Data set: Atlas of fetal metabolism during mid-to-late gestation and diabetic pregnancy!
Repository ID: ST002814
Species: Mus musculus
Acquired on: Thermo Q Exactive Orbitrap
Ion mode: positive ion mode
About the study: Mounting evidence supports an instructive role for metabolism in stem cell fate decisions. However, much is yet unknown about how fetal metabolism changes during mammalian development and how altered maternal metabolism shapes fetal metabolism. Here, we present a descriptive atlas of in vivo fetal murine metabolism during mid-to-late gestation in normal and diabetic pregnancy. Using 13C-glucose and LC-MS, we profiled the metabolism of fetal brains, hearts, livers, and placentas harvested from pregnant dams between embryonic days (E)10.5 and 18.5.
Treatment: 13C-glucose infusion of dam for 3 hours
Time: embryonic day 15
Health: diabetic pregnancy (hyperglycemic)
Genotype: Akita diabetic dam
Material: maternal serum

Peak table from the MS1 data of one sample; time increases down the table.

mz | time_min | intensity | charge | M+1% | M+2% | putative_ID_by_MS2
247.2410 | 1.65 | 1.0e6 | - | - | - |
142.1221 | 1.65 | 8.4e5 | - | - | - |
105.0695 | 1.65 | 6.4e5 | - | - | - |
70.0649 | 1.65 | 5.9e5 | - | - | - |
171.1009 | 1.65 | 5.6e5 | - | - | - |
585.3723 | 1.65 | 5.5e5 | - | - | - |
121.0636 | 1.65 | 5.3e5 | - | - | - |
135.0799 | 1.65 | 5.0e5 | - | - | - |
341.3148 | 1.65 | 4.8e5 | - | - | - |
210.1844 | 1.65 | 4.8e5 | - | - | - |
418.1843 | 1.65 | 4.7e5 | - | - | - |
255.1580 | 1.65 | 4.5e5 | - | - | - |
279.1582 | 1.65 | 4.5e5 | - | - | - |
510.3530 | 1.65 | 4.2e5 | - | - | - |
404.2951 | 1.65 | 4.1e5 | - | - | - |
261.2202 | 1.65 | 4.0e5 | - | - | - |
385.1627 | 1.65 | 3.7e5 | - | - | - |
404.2051 | 1.70 | 5.9e7 | 1 | 24 | 4 | C22H30NO6+
316.2831 | 1.70 | 6.9e6 | 1 | 20 | - |
294.2414 | 1.70 | 5.6e6 | 1 | 24 | - |
420.1998 | 1.70 | 4.7e6 | 1 | 20 | - |
228.2312 | 1.70 | 4.2e6 | 1 | 15 | - |
403.1735 | 1.70 | 3.4e6 | 1 | 32 | - |
282.2211 | 1.70 | 3.2e6 | - | - | - |
312.2518 | 1.70 | 2.9e6 | 1 | 16 | - |
310.2362 | 1.70 | 2.5e6 | - | - | - |
316.2105 | 1.70 | 2.0e6 | - | - | - |
245.2254 | 1.70 | 1.7e6 | - | - | - |
526.2904 | 1.70 | 1.7e6 | 1 | 33 | - |
270.2416 | 1.70 | 1.3e6 | - | - | - |
485.3564 | 1.70 | 1.3e6 | - | - | - |
280.2752 | 1.70 | 1.2e6 | - | - | - |
282.2478 | 1.70 | 1.1e6 | - | - | - |
308.2205 | 1.70 | 9.7e5 | - | - | - |
564.6964 | 1.70 | 7.8e5 | - | - | - |
119.0481 | 1.70 | 7.7e5 | - | - | - |
184.1689 | 1.70 | 7.6e5 | - | - | - |
507.4867 | 1.70 | 7.3e5 | - | - | - |
210.1480 | 1.70 | 6.5e5 | - | - | - |
326.2311 | 1.70 | 6.0e5 | - | - | - |
434.1791 | 1.70 | 5.6e5 | - | - | - |
502.2909 | 1.70 | 4.6e5 | - | - | - |
563.4637 | 1.70 | 4.3e5 | - | - | - |
376.2102 | 1.70 | 4.3e5 | - | - | - |
300.2886 | 1.70 | 4.3e5 | - | - | - |
579.5431 | 1.70 | 4.2e5 | - | - | - |
524.3689 | 1.74 | 1.6e7 | 1 | 29 | 6 | LPC 18:0, C26H54NO7P [M+H]+
419.1681 | 1.74 | 8.3e6 | 1 | 23 | - | C22H27O8+
568.3371 | 1.74 | 7.2e6 | 1 | 38 | 10 | LPC 22:6, C30H50NO7P [M+H]+
544.3375 | 1.74 | 5.8e6 | 1 | 29 | 4 | LPC 20:4, C28H50NO7P [M+H]+
436.1947 | 1.74 | 5.1e6 | 1 | 23 | - |
314.2674 | 1.74 | 4.7e6 | 1 | 20 | - |
283.1163 | 1.74 | 4.5e6 | 1 | 16 | - |
401.1577 | 1.74 | 2.8e6 | 1 | 26 | - |
522.3544 | 1.74 | 2.2e6 | 1 | 35 | - |
200.2001 | 1.74 | 2.1e6 | - | - | - |
481.4708 | 1.74 | 1.9e6 | 1 | 26 | - |
511.5181 | 1.74 | 1.9e6 | - | - | - |
292.2257 | 1.74 | 1.6e6 | 1 | 24 | - |
328.2466 | 1.74 | 1.4e6 | 1 | 31 | - |
91.2859 | 1.74 | 7.5e5 | - | - | - |
282.3031 | 1.74 | 7.1e5 | - | - | - |
272.1845 | 1.74 | 6.7e5 | - | - | - |
196.1689 | 1.74 | 5.1e5 | - | - | - |
273.2889 | 1.74 | 4.9e5 | - | - | - |
111.0803 | 1.74 | 4.4e5 | - | - | - |
278.1846 | 1.74 | 4.2e5 | - | - | - |
496.3376 | 1.79 | 3.7e7 | 1 | 28 | 7 | LPC 16:0, C24H50NO7P [M+H]+
520.3376 | 1.79 | 9.7e6 | 1 | 32 | - | LPC 18:2, C26H50NO7P [M+H]+
258.2781 | 1.79 | 5.6e6 | 1 | 19 | - |
163.1322 | 1.79 | 5.6e6 | 1 | 12 | 4 |
180.1587 | 1.79 | 1.9e6 | - | - | - |
212.1637 | 1.79 | 1.8e6 | - | - | - |
454.2908 | 1.79 | 1.5e6 | 1 | 36 | - |
276.2313 | 1.79 | 1.2e6 | 1 | 27 | - |
242.1740 | 1.79 | 1.1e6 | - | - | - |
330.2623 | 1.79 | 1.1e6 | - | - | - |
360.1998 | 1.79 | 1.0e6 | - | - | - |
307.2364 | 1.79 | 9.6e5 | - | - | - |
200.1637 | 1.79 | 5.7e5 | - | - | - |
254.2469 | 1.79 | 5.4e5 | - | - | - |
198.1481 | 1.79 | 5.3e5 | - | - | - |
400.3404 | 1.79 | 5.2e5 | - | - | - |
563.3639 | 1.79 | 4.6e5 | - | - | - |
325.3200 | 1.79 | 4.3e5 | - | - | - |
230.2469 | 1.84 | 1.3e7 | 1 | 15 | - |
186.1482 | 1.84 | 2.1e6 | - | - | - |
282.4080 | 1.84 | 1.8e6 | - | - | - |
171.1485 | 1.84 | 1.5e6 | - | - | - |
282.3118 | 1.84 | 1.3e6 | - | - | - |
109.1011 | 1.84 | 9.5e5 | - | - | - |
482.3221 | 1.84 | 9.2e5 | - | - | - |
469.1730 | 1.84 | 6.9e5 | - | - | - |
280.1975 | 1.84 | 6.4e5 | - | - | - |
494.3219 | 1.84 | 5.3e5 | - | - | - |
280.2960 | 1.84 | 5.2e5 | - | - | - |
271.1770 | 1.84 | 5.0e5 | - | - | - |
115.0752 | 1.84 | 4.9e5 | - | - | - |
324.2001 | 1.84 | 4.0e5 | - | - | - |
264.2078 | 1.84 | 3.8e5 | - | - | - |
172.1325 | 1.88 | 1.4e7 | 1 | 10 | - | C9H18NO2+
241.1900 | 1.88 | 1.1e7 | 1 | 12 | - |
363.2148 | 1.88 | 3.4e6 | 1 | 26 | - |
347.2200 | 1.88 | 2.1e6 | 1 | 28 | - |
282.3992 | 1.88 | 2.0e6 | - | - | - |
155.1060 | 1.88 | 1.2e6 | - | - | - |
345.2044 | 1.88 | 1.2e6 | - | - | - |
280.2495 | 1.88 | 1.1e6 | - | - | - |
182.1533 | 1.88 | 7.3e5 | - | - | - |
628.4914 | 1.88 | 6.9e5 | 1 | 42 | 30 |
644.4848 | 1.88 | 6.5e5 | - | - | - |
361.1993 | 1.88 | 6.0e5 | - | - | - |
344.2260 | 1.88 | 5.8e5 | - | - | - |
224.1635 | 1.88 | 5.1e5 | - | - | - |
394.2206 | 1.88 | 4.7e5 | - | - | - |
292.2105 | 1.88 | 4.3e5 | - | - | - |
221.1639 | 1.88 | 4.2e5 | - | - | - |
262.1638 | 1.88 | 3.8e5 | - | - | - |
135.1011 | 1.93 | 6.2e6 | - | - | - |
229.1901 | 1.93 | 3.8e6 | 1 | 16 | - |
190.1431 | 1.93 | 3.0e6 | - | - | - |
221.1689 | 1.93 | 2.1e6 | 2 | 28 | - |
158.1170 | 1.93 | 1.8e6 | - | - | - |
152.1276 | 1.93 | 1.4e6 | - | - | - |
170.1533 | 1.93 | 1.3e6 | - | - | - |
282.2431 | 1.93 | 8.8e5 | - | - | - |
188.1640 | 1.93 | 5.8e5 | - | - | - |
280.2271 | 1.93 | 3.9e5 | - | - | - |
192.1587 | 1.98 | 6.2e8 | 1 | 10 | - | Triisopropanolamine, C9H21NO3 [M+H]+
302.1947 | 1.98 | 1.0e7 | 1 | 14 | - |
174.1483 | 1.98 | 6.0e6 | 1 | 11 | - |
256.1741 | 1.98 | 1.9e6 | - | - | - |
215.1745 | 1.98 | 1.7e6 | - | - | - |
193.1560 | 1.98 | 1.3e6 | - | - | - |
239.1478 | 1.98 | 1.1e6 | - | - | - |
218.1550 | 1.98 | 6.1e5 | - | - | - |
424.3040 | 1.98 | 5.9e5 | - | - | - |
449.1421 | 1.98 | 5.5e5 | - | - | - |
250.1639 | 1.98 | 5.1e5 | - | - | - |
201.1590 | 2.02 | 9.1e7 | 1 | 11 | - |
184.1326 | 2.02 | 6.9e6 | 1 | 10 | - | C10H18NO2+
195.1220 | 2.02 | 5.5e6 | - | - | - |
256.1298 | 2.02 | 4.6e6 | 1 | 12 | - |
192.1890 | 2.02 | 3.6e6 | 1 | 10 | - |
160.1326 | 2.02 | 3.5e6 | 1 | 10 | - | C8H18NO2+
200.1445 | 2.02 | 2.6e6 | - | - | - |
223.1408 | 2.02 | 2.1e6 | 1 | 12 | - |
212.1484 | 2.02 | 1.9e6 | - | - | - |
156.1377 | 2.02 | 1.8e6 | - | - | - |
192.2308 | 2.02 | 1.7e6 | - | - | - |
185.1278 | 2.02 | 1.3e6 | - | - | - |
349.2357 | 2.02 | 1.2e6 | 1 | 30 | - |
247.1655 | 2.02 | 1.1e6 | 1 | 23 | - |
412.3040 | 2.02 | 1.1e6 | - | - | - |
310.2210 | 2.02 | 8.4e5 | - | - | - |
202.1432 | 2.02 | 7.1e5 | - | - | - |
174.1118 | 2.02 | 7.0e5 | - | - | - |
138.1272 | 2.02 | 4.8e5 | - | - | - |
274.1827 | 2.02 | 4.2e5 | - | - | - |
202.1561 | 2.02 | 3.9e5 | - | - | - |
187.1435 | 2.07 | 4.0e6 | - | - | - |
192.0897 | 2.07 | 1.3e6 | - | - | - |
304.2595 | 2.07 | 1.2e6 | 1 | 14 | - |
114.0912 | 2.07 | 1.2e6 | - | - | - |
194.0804 | 2.07 | 6.4e5 | - | - | - |
171.1121 | 2.11 | 1.4e6 | - | - | - | C8H15N2O2+
302.2441 | 2.11 | 5.3e5 | 1 | 27 | - |
282.3251 | 2.16 | 1.6e6 | - | - | - |
282.1548 | 2.16 | 1.2e6 | - | - | - |
462.2959 | 2.16 | 6.5e5 | 1 | 28 | - |
280.1408 | 2.16 | 5.0e5 | - | - | - |
198.0519 | 2.22 | 7.1e6 | 1 | 5 | - | C5H13NO5P+
181.0254 | 2.22 | 4.0e6 | 1 | 5 | - | C5H10O5P+
151.0960 | 2.22 | 2.2e6 | 1 | 6 | - |
168.1224 | 2.22 | 1.5e6 | - | - | - |
192.1324 | 2.22 | 4.9e5 | - | - | - |
146.1170 | 2.22 | 4.4e5 | - | - | - |
173.1279 | 2.26 | 5.2e5 | - | - | - |
208.1536 | 2.31 | 1.6e6 | 1 | 10 | - |
118.0861 | 2.45 | 1.1e6 | - | - | - | C5H12NO2+
202.1794 | 2.51 | 2.7e6 | 1 | 11 | - |
247.1067 | 2.51 | 8.9e5 | 1 | 17 | - |
123.0551 | 2.56 | 1.3e7 | 1 | 6 | - | C6H6N2O [M+H]+
146.0264 | 2.62 | 7.6e5 | - | - | - |
404.3255 | 2.62 | 3.7e5 | - | - | - |
153.0653 | 2.66 | 5.5e6 | 1 | 7 | - | C7H8N2O2 [M+H]+
148.0421 | 2.66 | 1.5e6 | 1 | 6 | 5 | C5H10NO2S+
162.0577 | 2.66 | 5.8e5 | 1 | 7 | - |
251.1016 | 2.66 | 5.8e5 | 1 | 16 | - |
104.0707 | 2.71 | 1.0e6 | - | - | - |
180.0649 | 2.71 | 6.4e5 | 1 | 14 | - | C9H10NO3+
146.0265 | 2.76 | 1.0e6 | 1 | 6 | - |
233.0911 | 2.81 | 4.7e5 | 1 | 18 | - |
206.0804 | 3.18 | 1.2e6 | 1 | 13 | - | Indolelactic acid, C11H11NO3 [M+H]+
118.0861 | 3.23 | 7.1e5 | - | - | - | C5H12NO2+
134.0267 | 3.44 | 1.6e6 | 1 | 5 | - |
134.0597 | 3.44 | 1.2e6 | 1 | 8 | - |
220.1171 | 3.49 | 8.3e5 | 1 | 9 | - | pantothenic acid, C9H17NO5 [M+H]+
173.0915 | 3.49 | 6.2e5 | 1 | 8 | - |
239.1380 | 3.54 | 3.8e5 | - | - | - |
